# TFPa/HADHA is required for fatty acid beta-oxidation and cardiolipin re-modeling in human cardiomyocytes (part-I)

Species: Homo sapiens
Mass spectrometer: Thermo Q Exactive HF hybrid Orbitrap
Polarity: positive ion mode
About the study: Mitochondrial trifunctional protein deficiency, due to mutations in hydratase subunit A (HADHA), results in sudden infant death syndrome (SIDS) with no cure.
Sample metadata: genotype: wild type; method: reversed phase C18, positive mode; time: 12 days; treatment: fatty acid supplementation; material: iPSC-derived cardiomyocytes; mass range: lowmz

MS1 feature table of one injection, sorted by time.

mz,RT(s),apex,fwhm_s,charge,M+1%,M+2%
656.6318,492,1.3e5,4,-,-,-
214.0302,492,1.3e5,4,-,-,-
135.0838,493,5.3e5,14,-,-,-
138.0914,493,3.0e5,152,-,-,-
214.1482,493,1.8e5,11,-,-,-
144.1747,494,7.5e5,195,-,-,-
158.9641,494,1.3e5,3,-,-,-
214.0740,494,5.7e5,16,-,-,-
214.1088,494,3.1e5,7,-,-,-
214.9538,494,2.5e5,5,-,-,-
213.2310,494,2.4e5,4,-,-,-
214.0334,494,2.2e5,5,-,-,-
301.1946,494,1.7e5,7,-,-,-
196.1801,494,1.5e5,6,-,-,-
200.1919,495,1.4e5,4,-,-,-
206.8939,496,2.4e5,21,-,-,-
415.2726,496,1.4e5,17,-,-,-
214.0696,498,1.9e5,5,-,-,-
281.8429,498,1.3e5,3,-,-,-
210.3153,498,1.3e5,13,-,-,-
661.5746,499,2.3e5,4,1,57,-
178.0951,499,1.5e5,3,-,-,-
751.5618,499,1.5e5,3,-,-,-
130.1534,499,2.4e5,15,-,-,-
415.2116,500,2.4e5,6,-,-,-
135.0838,500,5.1e5,7,-,-,-
185.1150,500,1.4e5,5,-,-,-
164.9300,500,1.3e5,11,-,-,-
318.1184,500,1.3e5,9,-,-,-
130.1543,501,1.7e5,6,-,-,-
216.9227,501,5.9e5,46,-,-,-
691.4185,501,3.2e5,41,-,-,-
218.0846,501,1.9e5,9,-,-,-
196.8652,501,1.7e5,12,-,-,-
208.8912,501,1.6e5,10,-,-,-
314.7794,501,1.3e5,6,-,-,-
225.2093,502,7.4e5,48,-,-,-
303.1471,502,3.5e5,45,-,-,-
218.9199,502,2.4e5,41,-,-,-
580.2963,502,2.0e5,6,1,25,-
279.1736,502,2.6e5,14,-,-,-
213.1600,503,1.5e5,2,-,-,-
196.1592,503,1.6e5,13,-,-,-
190.0500,503,1.5e5,5,-,-,-
192.0736,503,1.4e5,6,-,-,-
552.4902,504,1.1e6,6,-,-,-
198.1768,504,3.1e5,19,-,-,-
149.0163,504,2.0e5,5,-,-,-
271.2332,504,1.5e5,4,-,-,-
465.3765,504,1.4e5,3,-,-,-
277.9103,504,1.4e5,3,-,-,-
214.9523,505,1.7e5,4,-,-,-
371.3155,505,1.4e5,11,-,-,-
237.0761,505,1.3e5,3,-,-,-
553.4936,506,4.6e5,6,1,14,-
256.8207,506,2.5e5,41,-,-,-
213.2287,506,1.8e5,3,-,-,-
214.9557,506,1.5e5,3,-,-,-
228.1961,506,1.5e5,3,-,-,-
220.1683,506,1.5e5,8,-,-,-
196.1447,506,1.3e5,10,-,-,-
812.6555,506,2.2e5,4,-,-,-
338.3416,506,1.6e5,3,-,-,-
817.6097,507,1.6e5,3,-,-,-
130.1533,508,2.1e5,5,-,-,-
196.1592,508,1.6e5,9,-,-,-
226.9513,509,4.5e5,48,-,-,-
342.1678,509,2.0e5,2,-,-,-
190.0500,509,1.3e5,5,-,-,-
130.1659,510,2.0e5,2,-,-,-
149.0162,510,1.9e5,4,-,-,-
214.0318,510,1.8e5,14,-,-,-
301.1946,511,1.9e5,6,-,-,-
283.8398,511,1.4e5,6,-,-,-
579.2930,512,6.5e5,45,-,-,-
164.9206,512,2.1e5,46,-,-,-
135.0838,512,5.0e5,9,-,-,-
342.1678,512,2.3e5,2,-,-,-
254.8239,512,2.1e5,28,-,-,-
198.8623,512,2.0e5,11,-,-,-
196.1788,512,1.4e5,4,-,-,-
214.9529,513,1.8e5,4,-,-,-
213.2291,513,1.4e5,3,-,-,-
214.1456,513,2.0e5,4,-,-,-
848.7283,515,3.4e5,5,1,61,34
214.0705,515,2.9e5,8,-,-,-
130.1613,515,5.3e5,7,-,-,-
132.1383,516,8.1e5,44,-,-,-
670.6348,516,7.3e5,4,1,43,13
636.6006,516,2.1e5,4,-,-,-
691.5633,516,1.6e5,3,-,-,-
196.1798,516,1.5e5,6,-,-,-
186.0541,516,1.7e5,3,-,-,-
834.7114,516,1.4e5,3,1,77,-
130.1534,517,2.2e5,9,-,-,-
635.5975,517,4.4e5,4,-,-,-
214.9517,518,1.7e5,2,-,-,-
214.0699,518,2.7e5,3,-,-,-
217.9690,518,1.9e5,11,-,-,-
196.1797,518,1.7e5,6,-,-,-
